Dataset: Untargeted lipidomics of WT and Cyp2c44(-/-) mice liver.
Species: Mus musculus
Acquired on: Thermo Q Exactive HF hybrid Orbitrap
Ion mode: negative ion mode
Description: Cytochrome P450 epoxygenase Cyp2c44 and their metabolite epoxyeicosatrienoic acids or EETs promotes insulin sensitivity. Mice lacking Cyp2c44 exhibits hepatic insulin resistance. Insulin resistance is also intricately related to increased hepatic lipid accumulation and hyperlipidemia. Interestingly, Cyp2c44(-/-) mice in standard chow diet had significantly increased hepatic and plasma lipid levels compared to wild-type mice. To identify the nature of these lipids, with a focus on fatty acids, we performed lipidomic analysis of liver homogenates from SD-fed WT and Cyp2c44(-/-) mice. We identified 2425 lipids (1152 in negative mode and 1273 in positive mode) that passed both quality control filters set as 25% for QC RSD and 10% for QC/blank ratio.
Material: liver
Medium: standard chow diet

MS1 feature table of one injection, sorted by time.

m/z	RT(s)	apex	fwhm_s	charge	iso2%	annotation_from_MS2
391.163	105	2.5e6	6	-	-
259.119	105	2.4e6	5	-	-	C12H19O6-
533.314	109	3.9e6	5	1	-
453.287	110	1.2e7	5	1	-
221.082	110	1.9e6	5	-	-
451.271	116	3.7e6	5	1	-	C25H39O7-
501.324	117	1.7e6	6	1	-
293.177	122	2.0e6	5	1	-
255.823	130	2.2e6	14	-	-
257.820	130	2.1e6	14	-	-
239.130	143	2.9e6	12	1	-	C13H19O4-
361.240	166	1.5e6	20	1	3	C22H33O4-
568.269	198	1.7e6	9	1	7	C28H43NO9P-
295.229	200	1.4e6	10	1	2	C18H31O3-
498.264	205	1.9e6	8	1	5	LPE 20:5, C25H42NO7P [M-H]-
619.289	206	2.7e6	10	1	7	LPI 20:4, C29H49O12P [M-H]-
317.213	210	2.1e6	11	1	2
562.315	216	1.4e6	10	1	5	LPC 18:3, C26H48NO7P [M+HCOO]-
319.229	219	1.7e6	8	1	2	C20H31O3-
343.229	220	1.1e7	8	1	3
383.281	222	1.7e6	13	1	2	C22H39O5-
295.229	227	1.1e7	13	1	2
434.238	228	1.4e6	7	1	3
432.222	230	4.2e6	7	1	2	C24H34NO4S-
344.232	232	2.3e6	16	-	-
319.228	235	9.0e6	8	1	3
311.224	235	1.4e6	12	1	-	C18H31O4-
293.213	235	1.3e6	12	1	-
612.330	237	6.8e7	7	1	8	LPC 22:6, C30H50NO7P [M+HCOO]-
1179.664	237	1.4e6	6	1	27
410.238	240	2.3e6	7	1	4
297.244	242	1.7e6	9	1	-
386.238	243	3.7e6	7	1	4
345.244	244	1.6e6	13	1	-
524.279	246	1.2e8	7	1	6
1049.565	246	3.6e6	6	1	21
538.315	247	5.4e6	7	1	6
319.228	248	7.1e6	14	1	-	C20H31O3-
1067.611	248	1.5e6	5	1	25
588.331	249	4.3e7	7	1	7	LPC 20:4, C28H50NO7P [M+HCOO]-
612.330	250	2.8e7	7	1	8
355.286	251	1.9e6	9	1	-	C21H39O4-
325.185	251	1.7e6	11	1	7
564.330	255	7.4e7	6	1	6	LPC 18:2, C26H50NO7P [M+HCOO]-
450.263	255	4.2e6	7	1	4	LPE 16:1, C21H42NO7P [M-H]-
297.244	255	1.7e6	8	1	-	C18H33O3-
1083.664	255	1.5e6	5	1	19
1043.611	256	2.0e6	6	1	20
524.278	257	7.7e7	7	1	6
500.279	257	5.4e7	6	1	5
1025.565	258	1.5e6	6	1	19
614.346	262	2.6e6	6	1	7	LPC 22:5, C30H52NO7P [M+HCOO]-
588.331	263	1.8e7	6	1	7	LPC 20:4, C28H50NO7P [M+HCOO]-
476.279	264	2.0e7	7	1	4
500.279	270	3.0e7	6	1	5
526.294	270	5.7e6	7	1	6	LPE 22:5, C27H46NO7P [M-H]-
564.331	271	3.7e7	7	1	6	LPC 18:2, C26H50NO7P [M+HCOO]-
526.315	274	3.4e6	6	1	5
367.286	274	2.4e6	6	1	-	C22H39O4-
476.279	278	1.7e7	6	1	5
319.229	278	3.6e6	5	1	-	FA 20:4;O, C20H32O3 [M-H]-
590.347	282	9.6e6	6	1	7	LPC 20:3, C28H52NO7P [M+HCOO]-
343.229	282	7.2e6	6	1	3
526.295	283	2.3e6	6	1	5	LPE 22:5, C27H46NO7P [M-H]-
362.238	284	2.0e6	6	1	-
339.201	289	2.5e6	9	1	5
502.295	292	3.6e6	6	1	5	LPE 20:3, C25H46NO7P [M-H]-
341.213	293	1.4e6	5	1	-	FA 22:7;O, C22H30O3 [M-H]-
590.346	296	3.5e6	5	1	7	LPC 20:3, C28H52NO7P [M+HCOO]-
540.331	299	3.4e7	6	1	6
388.254	299	2.7e6	6	1	-
425.328	304	2.2e6	13	1	-	C25H45O5-
502.295	304	2.2e6	6	1	-	LPE 20:3, C25H46NO7P [M-H]-
452.279	308	1.4e7	7	1	4	LPE 16:0, C21H44NO7P [M-H]-
397.333	308	1.3e6	7	1	-	C24H45O4-
573.390	311	1.4e6	6	1	-
566.346	312	3.1e7	5	1	6
295.228	312	5.8e6	5	1	-	C18H31O3-
1061.679	313	2.3e6	4	1	22
540.331	315	4.3e8	6	1	5
1035.664	315	4.3e7	5	1	18
1530.996	315	5.8e6	4	1	39
480.310	315	4.2e6	6	1	6	C23H47NO7P-
530.303	315	2.0e6	6	1	35	C24H50ClNO7P-
608.318	316	1.9e6	8	1	-
473.283	317	9.1e6	5	1	5
528.310	317	1.5e6	6	1	-	LPE 22:4, C27H48NO7P [M-H]-
624.352	319	5.6e6	6	1	8
339.291	319	4.8e6	5	1	-
478.294	321	9.4e6	6	1	-	LPE 18:1, C23H46NO7P [M-H]-
712.405	322	1.5e6	6	1	10
452.279	323	2.5e8	6	1	4
905.565	323	1.5e7	6	1	14	C42H87N2O14P2-
573.390	324	1.5e7	6	1	6
980.671	324	1.5e6	5	1	-
973.627	325	4.1e6	5	1	18
397.333	325	2.4e6	8	1	-	C24H45O4-
566.346	326	6.9e7	6	1	6
638.367	326	2.1e6	9	1	9
592.362	326	1.4e6	6	1	-	LPC 20:2, C28H54NO7P [M+HCOO]-
369.302	328	1.9e6	6	1	-	C22H41O4-
295.228	328	1.8e6	6	1	-	FA 18:2;O, C18H32O3 [M-H]-
536.300	329	6.0e6	7	1	5	C25H47NO9P-
624.352	330	2.9e6	6	1	-
485.337	332	4.7e6	5	1	4
411.349	332	1.8e6	6	1	-	C25H47O4-
478.294	335	1.4e8	6	1	5
957.596	335	5.4e6	5	1	15
325.218	336	1.6e6	5	1	-
562.315	337	1.8e6	7	1	-
409.333	338	3.3e6	6	1	-	C25H45O4-
592.362	339	2.9e6	6	1	-	LPC 20:2, C28H54NO7P [M+HCOO]-
339.234	339	1.7e6	5	1	-	C23H31O2-
554.347	340	7.9e6	6	1	6
664.384	340	2.0e6	7	1	-
467.375	344	2.5e6	7	1	-
453.359	344	1.6e6	6	1	-
301.218	345	7.2e7	4	1	2
603.442	345	1.0e7	4	1	11	C40H59O4-
271.228	345	7.3e6	6	1	-	C16H31O3-
526.352	345	5.4e6	6	1	6	C25H53NO8P-
401.143	345	4.0e6	6	1	-
337.195	345	2.5e6	4	-	-
578.310	345	2.1e6	6	1	-
525.417	345	1.6e6	7	1	-
564.331	345	1.6e6	4	1	-
383.317	345	1.4e6	6	1	-	C23H43O4-
231.932	345	1.3e6	4	-	-
504.310	346	3.3e6	4	1	-	LPE 20:2, C25H48NO7P [M-H]-
410.274	346	2.6e6	3	1	-
436.284	347	3.2e6	6	1	-	C21H43NO6P-
389.247	347	2.2e6	3	-	-
466.294	348	1.7e6	8	-	-	LPE 17:0, C22H46NO7P [M-H]-
599.320	350	5.0e7	5	1	7
554.346	350	2.4e7	5	1	6
339.234	352	1.4e7	5	1	-	C23H31O2-
524.300	352	1.2e7	6	1	5	LPS 18:0, C24H48NO9P [M-H]-
552.368	352	2.6e6	6	1	-
390.269	354	3.2e7	3	1	-	C20H40NO4S-
277.218	354	9.0e6	5	1	-
467.375	354	7.0e6	5	1	-	C28H51O5-
474.302	354	6.3e6	5	1	-
697.357	354	4.6e6	6	1	9
377.144	354	4.4e6	5	1	-
399.276	354	3.4e6	5	1	-
438.300	354	2.5e6	5	1	-
493.391	354	1.7e6	5	1	-	C30H53O5-
423.349	354	1.6e6	6	1	-
273.098	354	1.4e6	6	1	-	C12H17O7-
654.360	354	1.3e6	5	1	18
525.417	355	1.6e6	12	-	-
466.295	358	1.2e7	6	1	4	LPE 17:0, C22H46NO7P [M-H]-
297.244	359	7.0e6	8	1	-	C18H33O3-
534.321	359	4.0e6	5	1	-
618.395	360	1.4e7	6	1	10
362.155	360	1.1e7	6	1	4
664.401	360	4.9e6	6	1	10
275.086	360	2.4e6	6	1	-	C14H15N2O2S-
259.091	360	1.9e6	6	-	-
303.082	360	1.7e6	6	-	-
271.228	361	1.9e6	6	1	-	C16H31O3-
511.305	361	1.6e6	5	1	-
440.317	366	7.7e6	3	1	-	C28H42NO3-
439.380	366	3.5e6	8	-	-	C27H51O4-
378.302	366	2.3e6	4	-	-
450.302	366	2.2e6	4	1	-
522.321	366	2.1e6	4	1	-	C25H49NO8P-
508.305	366	2.0e6	7	1	-
655.473	367	1.4e8	5	1	13	C44H63O4-
568.362	367	2.8e7	4	1	6
373.239	367	1.2e7	5	1	-	C23H33O4-
326.271	367	3.1e6	4	-	-
850.598	367	3.1e6	4	1	-
387.276	367	1.9e6	4	1	-
327.234	368	5.9e8	5	1	3
283.244	368	6.2e6	5	1	-
409.263	368	3.9e6	4	-	-
427.158	368	3.3e6	7	1	-
395.221	368	2.2e6	5	1	-	C23H32NaO4-
323.260	368	1.9e6	4	-	-
481.390	368	1.8e6	10	1	-
426.302	369	1.0e7	4	1	-
366.302	369	1.9e6	4	-	-	C22H40NO3-
231.932	369	1.6e6	7	-	-
363.211	370	5.9e6	5	1	34
437.364	370	2.2e6	9	1	-	C27H49O4-
297.244	371	5.9e6	6	1	-	C18H33O3-
449.364	371	1.5e6	5	1	-	C28H49O4-
538.316	372	2.5e6	5	-	-
618.395	374	4.5e6	6	1	-
480.310	375	2.4e7	6	1	5
381.338	376	5.4e6	6	1	-
652.383	376	2.0e6	5	1	-	C31H59NO11P-
568.362	378	3.1e8	6	1	6
1091.726	378	2.1e7	5	1	20
439.380	378	6.2e6	8	1	-	C27H51O4-
253.217	378	2.9e6	7	1	-
508.341	378	2.6e6	6	1	-	C25H51NO7P-
386.274	378	2.4e6	6	1	-	C21H41NO3S [M-H]-
636.349	378	1.9e6	8	1	-
558.334	378	1.4e6	6	1	40
303.234	380	4.0e8	4	1	2	C20H31O2-
607.473	380	8.0e7	4	1	10	C40H63O4-
349.239	380	8.5e6	4	1	-	C21H33O4-
392.318	380	8.3e6	4	-	-
826.598	380	4.0e6	4	-	-
339.210	380	3.3e6	5	-	-
465.395	380	2.3e6	4	1	-
411.349	382	8.9e6	4	1	-	C25H47O4-
594.378	382	5.2e6	4	1	-	LPC 20:1, C28H56NO7P [M+HCOO]-
403.159	382	2.3e6	4	1	-
463.380	382	1.6e6	6	1	-	C29H51O4-
453.396	383	7.6e6	4	1	-
564.331	383	3.8e6	5	1	9	C27H51NO9P-
495.406	383	3.1e6	8	1	-
666.399	383	2.1e6	5	1	-	C32H61NO11P-
351.255	383	1.9e6	4	-	-	FA 18:2 ester of lactic acid, C21H36O4 [M-H]-
469.390	383	1.6e6	8	1	-	C28H53O5-
297.244	384	3.3e6	5	1	-
329.249	385	1.3e7	9	1	3	C22H33O2-
451.380	385	5.0e6	11	1	-	C28H51O4-
412.290	385	2.7e6	5	-	-
429.175	385	1.5e6	5	-	-
480.310	386	3.0e8	5	1	5
961.627	386	1.8e7	5	1	17	C46H95N2O14P2-
1442.945	386	1.9e6	5	1	-
772.478	387	1.6e6	5	1	-
662.440	387	1.5e6	4	1	-
469.318	388	1.9e6	7	1	-
313.239	389	1.2e8	4	1	2	C18H33O4-
506.325	389	9.8e6	4	1	-
395.353	389	8.5e6	5	1	-
437.291	389	8.0e6	9	1	-
401.291	389	7.2e6	4	-	-
439.307	389	5.9e6	4	1	-
255.233	389	5.7e6	4	1	-
635.526	389	2.5e6	5	-	-
548.298	389	1.4e6	10	-	-
279.233	390	2.4e8	4	1	2
559.473	390	4.0e7	4	1	8	C36H63O4-
325.239	390	1.7e7	4	1	36	C19H33O4-
881.498	390	5.3e6	4	1	20	C50H74O11P-
411.349	390	3.6e6	6	1	-	C25H47O4-
609.511	390	3.3e6	4	1	-	C37H69O6-
578.346	390	2.8e6	7	1	-
487.328	390	2.5e6	4	1	-	C26H47O8-
523.437	390	2.2e6	5	1	-
459.297	390	1.9e6	6	1	-
567.463	390	1.9e6	7	1	-
375.276	390	1.8e6	4	-	-
692.415	390	1.7e6	4	1	-
455.412	390	1.5e6	9	1	-
593.479	390	1.5e6	6	1	-
527.323	390	1.3e6	5	1	-
465.395	390	1.3e6	6	1	-
445.281	391	6.6e6	5	1	-
379.159	391	5.1e6	6	1	-
397.370	391	2.3e6	6	1	-
810.494	391	2.0e6	6	1	-
443.302	391	1.8e6	5	-	-
245.103	391	1.7e6	9	-	-	C11H17O6-
501.308	391	1.6e6	5	-	-
658.392	391	1.6e6	5	1	23
826.489	391	1.5e6	6	1	-
231.932	391	1.5e6	7	-	-
463.291	391	1.5e6	5	-	-
437.364	391	1.4e6	5	-	-
553.449	391	1.3e6	9	1	-
339.255	392	5.1e6	8	1	-	C20H35O4-
399.276	392	2.4e6	5	-	-	C22H39O6-
417.287	392	1.9e6	6	1	-
273.098	392	1.4e6	22	-	-	C12H17O7-
425.365	393	4.8e6	6	1	-
369.265	393	4.6e6	11	1	-	C21H37O5-
354.302	393	2.6e6	3	-	-
409.297	395	2.2e7	5	1	-	C24H41O5-
461.328	398	2.7e6	12	1	-
402.302	398	1.9e6	5	-	-	C25H40NO3-
329.250	399	4.4e6	6	1	-
381.266	399	1.9e6	5	1	-	C22H37O5-
355.265	400	2.9e6	6	1	-
299.260	402	5.0e6	4	1	-
554.383	402	2.1e6	4	1	-
582.378	403	1.2e7	4	1	6	LPC 19:0, C27H56NO7P [M+HCOO]-
509.422	403	4.5e6	11	1	-	C31H57O5-
708.489	403	4.3e6	3	1	-
428.318	403	2.9e6	3	-	-
383.281	403	1.8e6	4	-	-
848.531	403	1.5e6	4	1	-
459.289	404	5.8e6	4	1	30
305.250	404	5.6e6	4	1	-
464.315	404	4.8e6	4	1	-	C23H47NO6P-
469.318	404	3.1e6	4	1	-
486.308	404	1.9e6	4	1	-
881.499	404	1.6e6	4	1	19
874.547	405	1.8e6	7	1	22
494.326	410	8.4e6	5	1	5	LPE 19:0, C24H50NO7P [M-H]-
466.331	410	3.7e6	5	1	-
368.318	410	2.6e6	5	-	-	C22H42NO3-
786.494	411	5.7e6	6	1	14	C41H73NO11P-
479.411	411	1.3e6	19	1	-	C30H55O4-
299.260	412	2.6e6	6	1	-	C18H35O3-
394.333	414	1.5e6	6	-	-	C24H44NO3-
331.265	415	3.9e6	5	1	-
463.344	415	1.5e6	5	-	-	C28H47O5-
423.385	418	7.9e6	11	1	-	C27H51O3-
834.552	418	6.5e6	9	1	14
481.427	418	5.2e6	8	1	-	C30H57O4-
459.289	419	1.8e6	4	-	-
469.318	420	6.0e6	4	1	-	C26H45O7-
453.323	420	2.1e6	4	1	-
882.552	420	2.1e6	6	1	-
405.302	420	2.0e6	5	1	-	C25H41O4-
722.504	420	1.4e6	4	1	-
495.443	421	5.1e6	5	1	-	C31H59O4-
341.307	421	2.2e6	8	1	-	C21H41O3-
255.233	422	3.8e7	4	1	-
453.396	422	2.5e7	5	1	5	C28H53O4-
357.281	422	1.9e7	4	1	-
493.427	422	7.4e6	5	1	-	C31H57O4-
511.473	422	6.0e6	3	-	-	C32H63O4-
301.239	422	4.6e6	4	1	-	C17H33O4-
339.255	422	4.1e6	7	1	-	C20H35O4-
537.453	422	3.7e6	7	1	-	C33H61O5-
355.159	422	3.5e6	5	1	-
511.438	422	1.9e6	9	1	-	C31H59O5-
820.515	422	1.6e6	11	1	-
403.271	422	1.5e6	8	1	-
596.394	423	2.1e7	4	1	7	LPC 20:0, C28H58NO7P [M+HCOO]-
832.537	424	3.4e6	11	1	-
537.489	424	2.5e6	4	-	-
551.469	424	2.1e6	8	1	-	C34H63O5-
462.327	424	2.0e6	3	-	-	C24H48NO5S-
488.342	424	1.9e6	4	-	-
281.249	425	1.4e8	4	1	2
563.504	425	2.7e7	4	1	-	C36H67O4-
327.255	425	1.6e7	4	1	-	C19H35O4-
367.286	425	6.1e6	8	1	-	C22H39O4-
355.322	425	2.1e6	5	1	-	C22H43O3-
813.473	425	2.0e6	4	1	-	PG 40:10, C46H71O10P [M-H]-
491.321	425	1.8e6	5	1	-	C29H47O4S-
601.412	425	1.8e6	4	-	-
746.499	425	1.7e6	6	1	-	C39H73NO10P-
525.453	425	1.4e6	5	1	-
565.484	425	1.4e6	5	1	-
744.483	425	1.3e6	4	1	-
794.499	426	4.9e6	5	1	-
627.405	426	2.6e6	3	-	-
403.307	426	1.6e6	4	-	-
299.260	426	1.3e6	4	-	-	C18H35O3-
465.305	427	7.1e8	4	1	4
468.302	427	8.5e6	3	-	-
381.175	428	2.8e6	8	1	-
858.552	428	1.8e6	15	1	-
437.401	428	1.6e6	5	1	-
533.292	428	1.3e6	5	-	-
508.341	430	7.9e6	6	1	-	LPE 20:0, C25H52NO7P [M-H]-
734.504	430	1.4e6	4	1	-
341.270	431	3.2e6	5	1	-	C20H37O4-
863.487	431	1.3e6	6	1	-
393.279	432	2.3e6	8	1	30
467.411	432	2.0e6	9	1	-
736.520	433	2.6e8	4	1	16
762.535	433	2.3e7	4	1	15
933.535	433	1.7e6	7	1	-
839.488	435	2.4e7	5	1	16	PG 42:11, C48H73O10P [M-H]-
551.469	436	4.3e6	5	1	-	C34H63O5-
367.286	436	2.1e6	6	-	-	C22H39O4-
917.541	438	2.3e6	10	1	19	C47H83O15P [M-H]-
467.321	438	1.6e6	6	1	8
788.511	438	1.3e6	5	-	-	C41H75NO11P-
815.489	439	5.4e6	7	1	-
923.507	439	3.9e6	5	1	16
867.559	439	2.9e6	8	-	-
882.552	439	1.8e6	8	1	-
479.321	439	1.5e6	6	1	-	C28H47O4S-
864.542	440	1.7e6	6	-	-
834.552	441	3.8e6	7	1	14	C43H81NO12P-
794.499	443	2.4e6	9	1	-
589.389	443	2.0e6	5	-	-	C30H57N2O7S-
865.504	444	1.3e8	6	1	17
521.458	444	1.4e6	7	1	-	C33H61O4-
842.556	446	4.1e6	14	1	-	C44H80NO9P [M+HCOO]-
816.541	446	3.9e6	5	1	-	C43H79NO11P-
862.582	446	2.6e6	8	1	12
776.488	446	2.2e6	5	1	-
840.541	446	1.6e6	6	1	-
860.568	447	5.0e6	6	1	-
750.535	447	1.9e6	5	1	-
852.484	448	1.3e6	4	1	-	PS 42:11, C48H72NO10P [M-H]-
818.557	449	8.2e6	6	1	14
494.362	449	2.1e6	4	1	-	C25H53NO6P-
523.474	450	3.3e6	6	1	6	C33H63O4-
844.571	450	2.0e6	11	1	-
917.541	450	1.9e6	8	1	-	C47H83O15P [M-H]-
841.504	451	1.9e7	6	1	16	PG 42:10, C48H75O10P [M-H]-
867.519	451	1.5e7	4	1	16	PG 44:11, C50H77O10P [M-H]-
465.432	451	9.9e6	4	1	-
791.488	451	3.3e6	9	1	-	PG 38:7, C44H73O10P [M-H]-
858.552	451	1.9e6	7	1	-
